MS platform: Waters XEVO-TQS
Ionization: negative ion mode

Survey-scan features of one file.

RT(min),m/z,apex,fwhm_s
3.74,190.867,9.0e5,16
3.74,618.566,6.7e5,14
3.77,135.987,1.2e6,33
3.81,268.796,6.9e5,10
3.84,61.122,9.3e5,24
3.84,172.680,7.0e5,20
3.87,136.115,1.0e6,12
3.91,310.928,1.6e6,45
3.91,136.051,1.3e6,20
3.91,297.290,1.1e6,12
3.91,822.531,9.6e5,16
3.94,126.893,1.0e6,16
3.94,224.805,6.1e5,18
3.98,60.866,1.4e6,92
3.98,147.578,1.1e6,16
4.01,135.795,1.6e6,37
4.01,297.034,1.3e6,31
4.01,282.883,1.0e6,18
4.01,136.243,9.8e5,20
4.01,94.553,9.1e5,29
4.01,218.978,8.5e5,22
4.04,95.193,2.0e6,43
4.04,311.248,1.8e6,35
4.04,60.994,1.3e6,41
4.04,127.021,1.0e6,22
4.04,283.331,9.6e5,37
4.04,310.672,9.6e5,12
4.04,296.970,9.3e5,22
4.04,804.670,7.1e5,24
4.08,126.509,1.3e6,22
4.08,148.090,8.4e5,14
4.11,227.495,1.8e6,33
4.11,212.959,1.3e6,55
4.11,95.321,1.2e6,16
4.15,325.143,3.0e6,12
4.15,135.731,2.1e6,14
4.15,173.065,1.5e6,31
4.15,767.155,8.3e5,18
4.15,127.085,8.0e5,12
4.18,219.234,1.3e6,14
4.18,740.267,7.3e5,16
4.21,126.957,8.5e5,10
4.21,97.050,8.4e5,14
4.25,97.114,1.5e6,16
4.25,61.379,9.8e5,14
4.28,194.517,1.1e6,16
4.28,339.037,9.0e5,16
4.28,339.549,9.0e5,27
4.28,169.351,8.7e5,10
4.28,296.841,7.8e5,18
4.32,255.093,1.4e6,16
4.32,228.775,1.1e6,12
4.32,282.819,8.9e5,20
4.32,255.285,8.8e5,20
4.32,255.029,8.5e5,22
4.32,191.251,6.1e5,24
4.35,95.001,2.5e6,100
4.35,339.165,1.3e6,126
4.35,339.229,1.2e6,39
4.38,324.630,1.4e6,20
4.42,135.603,1.4e6,27
4.45,227.879,3.0e6,69
4.45,227.815,2.4e6,141
4.45,148.090,1.5e6,18
4.45,97.178,9.3e5,16
4.49,228.135,2.9e6,55
4.49,725.095,1.3e6,12
4.49,311.440,1.1e6,16
4.52,310.736,1.5e6,14
4.52,268.732,1.4e6,12
4.52,219.106,1.1e6,24
4.52,147.834,1.1e6,18
4.52,216.097,8.6e5,14
4.55,227.943,2.7e6,18
4.55,162.627,1.3e6,20
4.55,227.431,1.3e6,61
4.59,262.905,2.1e6,16
4.59,224.805,2.0e6,16
4.59,311.504,1.6e6,12
4.62,228.199,3.1e6,43
4.62,147.706,1.0e6,24
4.62,127.085,8.8e5,31
4.66,148.154,1.7e6,16
4.66,126.573,1.4e6,35
4.66,60.802,1.3e6,14
4.69,236.075,6.3e6,8
4.69,220.899,3.2e6,10
4.69,221.219,2.1e6,12
4.69,94.489,1.6e6,37
4.69,96.730,1.2e6,20
4.69,134.770,1.1e6,20
4.72,61.058,1.6e6,18
4.72,123.691,9.8e5,22
4.76,800.189,1.8e6,12
4.76,310.800,1.7e6,47
4.76,282.883,1.2e6,18
4.76,311.312,1.1e6,14
4.76,254.837,9.8e5,20
4.79,394.805,1.0e6,14
4.79,127.021,8.8e5,24
4.83,180.941,1.2e6,22
4.83,61.186,1.2e6,47
4.86,94.553,1.7e6,71
4.86,283.075,1.5e6,37
4.86,212.895,1.5e6,27
4.86,179.084,1.3e6,22
4.86,60.610,1.2e6,33
4.86,835.014,1.1e6,14
4.93,213.023,1.5e6,12
4.93,339.293,1.4e6,33
4.93,162.755,1.4e6,18
4.93,96.986,9.8e5,18
4.93,163.011,9.5e5,12
4.96,324.759,2.1e6,16
4.96,339.101,1.3e6,29
4.96,262.969,1.1e6,8
4.96,173.001,1.0e6,12
4.96,229.032,9.9e5,12
5.00,268.732,2.4e6,20
5.00,296.713,1.1e6,10
5.00,147.770,1.0e6,24
5.03,212.703,2.3e6,10
5.03,268.796,1.3e6,24
5.03,255.285,9.2e5,14
5.03,396.918,9.1e5,12
5.06,227.687,3.0e6,24
5.06,94.681,2.1e6,43
5.06,212.575,1.3e6,22
5.06,147.386,1.2e6,24
5.10,60.866,2.1e6,14
5.10,60.674,1.3e6,59
5.10,255.093,1.1e6,37
5.10,233.322,1.1e6,18
5.13,228.391,2.4e6,24
5.13,206.876,1.7e6,31
5.13,148.026,1.5e6,31
5.13,212.831,1.4e6,39
5.13,219.042,1.4e6,22
5.13,316.627,1.3e6,18
5.17,136.307,2.2e6,29
5.17,147.962,1.5e6,12
5.17,213.151,1.5e6,10
5.17,338.973,1.5e6,29
5.17,394.805,1.4e6,14
5.17,255.221,1.4e6,29
5.17,365.096,1.0e6,10
5.20,226.342,1.5e6,27
5.20,255.157,1.2e6,49
5.20,216.097,1.2e6,22
5.20,162.819,1.1e6,27
5.20,94.489,1.1e6,16
5.20,282.947,1.1e6,12
5.20,124.075,9.2e5,10
5.20,147.834,8.7e5,22
5.23,228.263,2.0e6,41
5.23,316.435,1.6e6,20
5.23,317.011,1.4e6,33
5.23,146.361,1.4e6,29
5.23,318.996,1.3e6,22
5.27,227.751,3.3e6,39
5.27,296.777,1.8e6,18
5.27,123.819,1.7e6,37
5.27,296.841,1.6e6,45
5.27,225.125,1.4e6,20
5.27,277.184,1.3e6,12
5.27,120.233,1.2e6,12
5.27,61.379,1.1e6,14
5.27,212.895,1.0e6,27
5.30,133.169,2.0e6,24
5.30,218.914,1.4e6,22
5.30,288.646,1.3e6,18
5.30,127.213,1.3e6,39
5.34,227.559,2.2e6,110
5.34,269.244,2.1e6,27
5.34,60.866,1.5e6,14
5.34,324.630,1.4e6,35
5.34,180.557,1.3e6,16
5.34,212.511,1.2e6,24
5.34,190.675,1.0e6,31
5.37,233.130,1.4e6,22
5.37,215.905,1.1e6,14
5.37,60.802,1.0e6,12
5.40,319.060,1.9e6,16
5.40,282.755,1.6e6,18
5.40,123.755,1.3e6,49
5.40,316.307,1.2e6,10
5.40,206.812,1.1e6,10
5.40,215.840,1.0e6,14
5.44,147.258,3.3e6,53
5.44,228.775,2.0e6,43
5.44,268.988,1.8e6,45
5.44,190.867,1.5e6,12
5.44,325.975,9.1e5,8
5.47,291.143,6.8e6,10
5.47,290.823,5.7e6,10
5.47,291.079,5.6e6,16
5.47,291.207,5.6e6,12
5.47,291.015,5.6e6,10
5.47,290.887,5.4e6,10
5.47,290.951,4.9e6,10
5.47,280.898,4.2e6,14
5.47,281.154,2.8e6,16
5.47,291.527,2.8e6,8
5.47,290.630,2.4e6,8
5.47,293.320,1.8e6,12
5.47,227.110,1.7e6,45
5.47,339.421,1.6e6,22
5.47,228.903,1.6e6,35
5.47,60.930,1.4e6,16
5.47,207.196,1.4e6,10
5.47,162.947,1.1e6,22
5.47,339.229,9.9e5,41
5.47,136.947,9.9e5,27
5.51,146.745,7.2e6,73
5.51,291.399,6.8e6,10
5.51,290.759,6.5e6,6
5.51,291.271,6.0e6,10
5.51,290.695,5.5e6,10
5.51,291.335,5.2e6,10
5.51,291.463,3.3e6,12
5.51,292.231,1.5e6,14
5.51,229.096,1.4e6,12
5.51,297.482,1.1e6,10
5.54,228.583,1.7e6,33
5.54,270.461,1.6e6,16
5.54,226.406,1.5e6,35
5.54,228.839,1.1e6,43
5.57,219.042,1.2e6,20
5.57,148.026,1.1e6,12
5.61,94.937,2.3e6,106
5.61,270.333,2.1e6,14
5.61,228.967,2.0e6,33
5.61,312.785,1.5e6,29
5.64,224.037,1.7e6,14
5.64,304.781,1.4e6,8
5.68,147.130,5.5e6,80
5.68,61.443,4.2e6,98
5.68,304.973,2.2e6,12
5.68,304.909,2.1e6,14
5.68,316.563,1.9e6,69
5.68,305.229,1.7e6,14
5.68,313.233,1.3e6,8
5.68,255.413,1.1e6,18
5.68,304.845,1.0e6,10
5.68,255.285,9.9e5,12
5.71,295.369,9.9e6,12
5.71,294.664,7.9e6,10
5.71,61.571,7.8e6,80
5.71,295.561,5.1e6,8
5.71,295.497,5.1e6,14
5.71,294.600,3.8e6,12
5.71,296.329,3.6e6,16
5.71,295.945,2.9e6,8
5.71,296.009,2.7e6,10
5.71,296.265,2.6e6,14
5.71,294.536,2.5e6,10
5.71,295.625,2.4e6,10
5.71,296.137,2.4e6,12
5.71,296.457,2.2e6,12
5.71,295.689,2.1e6,14
5.71,296.393,2.1e6,10
5.71,227.495,1.8e6,55
5.71,296.073,1.7e6,10
5.71,296.201,1.7e6,16
5.71,254.965,1.4e6,16
5.74,295.881,2.4e6,14
5.74,295.817,2.3e6,10
5.74,228.327,1.9e6,71
5.78,61.955,9.2e6,86
5.78,136.115,3.0e6,112
5.78,316.947,2.0e6,29
5.78,119.657,2.0e6,16
5.78,61.379,1.9e6,14
5.78,295.753,1.9e6,14
5.78,119.977,1.8e6,29
5.78,176.843,1.2e6,22
5.78,229.160,1.2e6,18
5.81,126.445,1.1e6,12
5.85,283.075,7.2e6,10
5.85,283.011,6.9e6,10
5.85,283.459,3.8e6,16
5.85,283.587,3.0e6,12
5.85,213.087,2.5e6,20
5.85,229.096,1.6e6,8
5.85,135.410,1.5e6,31
5.85,317.075,1.5e6,29
5.88,146.809,7.7e6,55
5.88,283.203,5.4e6,10
5.88,283.395,5.3e6,8
5.88,283.139,5.2e6,10
5.88,282.883,5.0e6,10
5.88,283.267,4.7e6,14
5.88,282.755,4.3e6,8
5.88,135.987,4.2e6,29
5.88,282.947,4.1e6,10
5.88,282.819,4.0e6,10
5.88,126.573,2.3e6,45
5.88,212.703,1.8e6,65
5.91,283.331,6.0e6,10
5.91,136.179,4.0e6,37
5.91,327.320,2.9e6,6
5.91,327.128,1.7e6,16
5.91,119.913,1.7e6,39
5.91,316.371,1.6e6,43
5.91,258.935,1.2e6,16
5.95,309.263,9.3e6,14
5.95,309.391,8.2e6,14
5.95,62.211,8.1e6,96
5.95,308.815,8.0e6,12
5.95,308.751,7.6e6,14
5.95,308.879,7.2e6,14
5.95,309.455,6.9e6,12
5.95,308.687,4.5e6,16
5.95,126.765,2.4e6,45
5.95,310.032,2.2e6,12
5.95,126.829,2.1e6,51
5.95,309.968,2.0e6,8
5.95,318.932,1.8e6,31
5.95,310.288,1.8e6,12
5.95,119.721,1.7e6,29
5.95,120.169,1.2e6,10
5.98,309.071,9.3e6,12
5.98,309.327,9.2e6,14
5.98,309.007,8.6e6,12
5.98,308.943,8.4e6,14
5.98,309.135,8.3e6,18
5.98,127.021,2.2e6,53
5.98,309.840,2.2e6,10
5.98,212.639,1.5e6,16
6.02,309.199,9.2e6,16
6.02,308.623,4.2e6,12
6.02,127.085,3.7e6,18
6.02,309.584,2.9e6,10
6.02,309.648,2.3e6,8
6.02,316.627,2.2e6,53
6.02,136.691,2.1e6,45
6.02,162.691,1.3e6,16
6.05,617.222,8.8e6,12
6.05,382.448,3.9e6,10
6.05,309.519,3.4e6,16
6.05,364.840,2.8e6,12
6.05,365.417,2.7e6,10
6.05,127.149,1.7e6,63
6.08,61.827,9.7e6,94
6.08,62.147,9.4e6,63
6.08,617.286,9.1e6,8
6.08,617.030,8.0e6,10
6.08,616.838,7.3e6,6
6.08,381.808,7.3e6,10
6.08,299.595,7.2e6,10
6.08,382.064,6.8e6,8
6.08,382.192,6.0e6,8
6.08,381.680,5.6e6,8
6.08,382.128,5.5e6,8
6.08,381.936,5.4e6,8
6.08,382.000,5.2e6,14
6.08,382.256,5.1e6,8
6.08,299.787,5.0e6,8
6.08,382.320,4.8e6,8
6.08,382.384,4.8e6,10
6.08,381.872,4.7e6,10
6.08,381.744,4.5e6,10
6.08,299.979,4.2e6,10
6.08,136.307,2.2e6,31
6.08,126.957,2.1e6,98
6.08,309.776,1.5e6,14
6.12,61.699,8.8e6,94
6.12,146.361,2.5e6,27
6.12,364.904,2.3e6,29
6.12,228.391,1.4e6,51
6.15,316.755,3.0e6,65
6.15,126.637,2.2e6,41
6.15,137.011,2.2e6,35
6.15,227.623,2.1e6,33
6.15,148.859,1.9e6,16
6.15,212.575,1.9e6,43
6.19,322.838,9.6e6,14
6.19,323.350,9.4e6,14
6.19,62.019,9.3e6,86
6.19,322.710,8.2e6,14
6.19,323.542,6.1e6,20
6.19,61.507,5.5e6,86
6.19,135.795,3.9e6,92
6.19,324.374,3.3e6,8
6.19,324.246,2.7e6,8
6.19,316.883,2.4e6,16
6.19,323.990,2.3e6,12
6.19,316.691,2.1e6,27
6.19,316.243,1.9e6,29
6.22,322.966,9.9e6,16
6.22,322.774,9.2e6,16
6.22,396.214,8.1e6,8
6.22,322.646,6.1e6,16
6.22,396.086,5.8e6,20
6.22,396.022,5.7e6,20
6.22,395.829,5.4e6,20
6.22,396.278,5.4e6,16
6.22,395.893,5.0e6,20
6.22,395.958,5.0e6,18
6.22,396.406,4.8e6,18
